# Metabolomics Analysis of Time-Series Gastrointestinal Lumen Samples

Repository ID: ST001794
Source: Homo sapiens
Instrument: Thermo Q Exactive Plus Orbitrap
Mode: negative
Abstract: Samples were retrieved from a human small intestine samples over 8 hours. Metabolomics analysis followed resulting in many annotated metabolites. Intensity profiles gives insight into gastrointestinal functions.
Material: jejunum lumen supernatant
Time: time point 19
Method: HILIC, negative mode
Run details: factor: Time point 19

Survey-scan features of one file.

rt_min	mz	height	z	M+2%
6.20	84.007	1.1e5	-	-
6.20	194.904	6.9e4	-	-
6.20	493.243	2.2e5	1	7
6.20	94.923	1.6e5	-	-
6.20	65.013	1.5e5	-	-
6.21	208.933	5.1e5	-	-
6.21	210.930	2.4e5	-	-
6.21	115.919	1.6e5	-	-
6.21	173.003	9.9e4	-	-
6.22	87.007	9.5e4	-	-
6.22	522.258	9.9e4	1	33
6.22	85.003	6.9e4	-	-
6.23	61.987	2.8e5	-	-
6.23	263.139	2.0e5	1	-
6.23	263.079	6.4e4	-	-
6.23	597.397	1.3e5	1	-
6.23	116.075	3.5e5	-	-
6.23	187.940	3.5e5	-	-
6.23	500.277	2.3e5	1	31
6.23	532.288	2.0e5	1	-
6.24	65.013	1.8e5	-	-
6.24	229.936	6.5e4	-	-
6.24	527.295	1.3e5	1	-
6.24	191.018	8.8e4	-	-
6.25	565.226	5.9e4	-	-
6.25	461.554	1.6e5	-	-
6.25	467.071	1.5e5	-	-
6.26	116.326	4.0e5	-	-
6.26	116.328	2.0e5	-	-
6.26	564.226	1.8e5	-	-
6.26	605.227	7.7e4	-	-
6.26	116.576	6.1e4	-	-
6.28	75.007	8.4e4	-	-
6.28	122.084	8.1e4	-	-
6.28	101.023	7.7e4	-	-
6.29	132.866	5.6e5	-	-
6.29	128.573	3.5e5	-	-
6.29	514.070	2.9e5	-	-
6.29	128.821	2.2e5	-	-
6.29	514.487	1.6e5	1	-
6.29	128.824	1.0e5	-	-
6.30	134.893	7.4e4	-	-
6.31	169.832	3.3e5	-	-
6.31	167.835	3.0e5	-	-
6.31	171.830	1.8e5	-	-
6.31	589.165	9.8e4	-	-
6.31	140.984	8.7e4	-	-
6.31	591.161	7.0e4	-	-
6.31	514.055	6.0e4	-	-
6.31	199.804	3.3e5	-	-
6.31	259.815	2.3e5	-	-
6.31	582.271	1.2e5	1	-
6.31	213.878	8.0e4	-	-
6.31	158.845	7.9e4	-	-
6.31	201.801	7.7e4	-	-
6.31	100.932	3.2e5	-	-
6.31	61.987	1.8e5	-	-
6.32	116.927	2.9e5	-	-
6.32	98.905	6.5e4	-	-
6.32	115.919	1.4e5	-	-
6.32	232.931	1.1e5	1	-
6.32	229.936	5.9e4	-	-
6.33	500.277	1.2e5	-	-
6.33	84.007	7.8e4	-	-
6.33	532.288	1.9e5	1	-
6.34	522.259	9.7e4	1	36
6.34	116.927	3.9e5	-	-
6.34	140.984	1.3e5	-	-
6.34	165.018	8.4e4	-	-
6.34	277.155	2.2e5	1	-
6.34	75.007	6.6e4	-	-
6.34	512.267	1.3e5	1	-
6.36	84.007	1.3e5	-	-
6.36	184.079	3.2e5	1	-
6.36	174.050	6.6e4	-	-
6.37	165.021	8.7e4	-	-
6.37	667.345	1.5e5	1	11
6.37	263.627	1.5e5	-	-
6.37	550.244	9.4e4	1	-
6.37	639.360	6.3e4	1	37
6.38	87.007	1.0e5	-	-
6.38	116.927	3.6e5	-	-
6.38	462.285	1.0e5	1	-
6.38	84.007	1.1e5	-	-
6.39	170.995	1.6e5	-	-
6.39	191.055	1.1e5	-	-
6.40	116.927	4.5e5	-	-
6.41	267.073	2.3e5	1	-
6.41	157.035	1.6e5	-	-
6.41	142.024	1.5e5	1	-
6.41	287.611	1.5e5	2	-
6.41	140.984	1.3e5	-	-
6.41	146.937	8.1e4	-	-
6.42	94.923	1.4e5	-	-
6.42	104.952	7.8e4	-	-
6.42	92.926	2.2e5	-	-
6.42	157.035	1.7e5	-	-
6.43	61.987	4.2e5	-	-
6.43	84.007	9.2e4	-	-
6.43	116.927	5.6e5	-	-
6.43	500.266	5.9e4	1	-
6.44	92.926	2.8e5	-	-
6.44	65.013	1.7e5	-	-
6.46	92.926	2.9e5	-	-
6.46	117.927	7.2e4	-	-
6.46	140.984	1.2e5	-	-
6.46	65.013	1.6e5	-	-
6.46	94.979	8.3e4	-	-
6.46	75.007	7.7e4	-	-
6.47	288.619	2.6e5	2	-
6.47	102.955	2.5e5	-	-
6.47	578.245	9.9e4	-	-
6.47	94.923	2.0e5	-	-
6.48	140.984	1.2e5	-	-
6.49	94.923	2.4e5	-	-
6.49	190.927	1.1e5	-	-
6.51	87.007	8.0e4	-	-
6.51	92.926	3.6e5	-	-
6.51	102.955	3.0e5	-	-
6.51	130.956	6.1e4	-	-
6.52	94.923	2.6e5	-	-
6.52	84.008	8.7e4	-	-
6.53	119.945	6.5e4	-	-
6.53	92.926	4.0e5	-	-
6.53	65.013	1.4e5	-	-
6.53	171.830	8.9e4	-	-
6.54	102.955	3.1e5	-	-
6.54	140.984	1.3e5	-	-
6.55	65.013	1.5e5	-	-
6.55	524.298	1.1e5	1	-
6.55	75.007	7.6e4	-	-
6.55	175.000	5.8e4	-	-
6.57	183.015	7.8e4	-	-
6.57	65.013	1.4e5	-	-
6.58	215.041	6.5e4	-	-
6.58	140.984	1.2e5	-	-
6.58	302.150	6.6e4	1	-
6.59	75.007	6.9e4	-	-
6.59	104.952	1.2e5	-	-
6.59	100.932	3.0e5	-	-
6.60	140.984	1.1e5	-	-
6.60	92.926	4.1e5	-	-
6.60	232.924	1.4e5	-	-
6.60	250.981	1.4e5	-	-
6.62	102.955	3.5e5	-	-
6.62	65.013	1.4e5	-	-
6.62	94.923	3.0e5	-	-
6.63	102.955	3.2e5	-	-
6.63	252.978	6.4e4	-	-
6.63	169.833	1.7e5	-	-
6.63	167.835	1.6e5	-	-
6.64	87.007	7.7e4	-	-
6.65	345.972	8.4e4	1	-
6.65	140.009	3.8e5	1	-
6.65	97.003	1.8e5	-	-
6.65	229.033	1.5e5	-	-
6.65	291.032	9.5e4	-	-
6.65	296.024	8.1e4	-	-
6.65	75.007	7.5e4	-	-
6.66	89.023	4.1e5	-	-
6.66	457.081	4.1e5	1	3
6.66	142.024	5.3e5	1	-
6.66	61.987	3.0e5	-	-
6.66	65.013	1.4e5	-	-
6.66	100.932	3.3e5	-	-
6.66	285.995	1.4e5	-	-
6.66	117.927	7.8e4	-	-
6.67	140.984	1.2e5	-	-
6.67	75.007	7.7e4	-	-
6.68	129.018	6.3e4	-	-
6.69	102.955	3.3e5	-	-
6.69	100.932	3.2e5	-	-
6.69	140.984	1.0e5	-	-
6.69	87.007	8.0e4	-	-
6.70	92.926	3.6e5	-	-
6.70	180.898	6.1e4	-	-
6.70	139.025	9.9e4	-	-
6.71	61.987	3.0e5	-	-
6.71	85.003	6.4e4	-	-
6.72	75.007	8.9e4	-	-
6.73	411.075	2.5e5	1	-
6.73	209.933	1.1e5	-	-
6.73	378.202	8.9e4	1	-
6.74	183.034	9.1e4	1	-
6.75	172.956	2.4e5	-	-
6.75	102.955	3.3e5	-	-
6.75	286.911	2.6e5	-	-
6.75	139.025	2.1e5	1	-
6.75	288.908	1.2e5	-	-
6.75	239.990	9.7e4	-	-
6.75	250.018	6.9e4	-	-
6.75	248.959	5.8e4	-	-
6.75	129.018	6.0e4	-	-
6.76	494.311	6.4e4	1	-
6.77	75.007	8.7e4	-	-
6.78	183.015	2.0e5	1	-
6.78	263.139	1.3e5	1	-
6.78	140.985	1.0e5	-	-
6.78	210.930	4.2e5	-	-
6.78	297.142	1.0e5	1	-
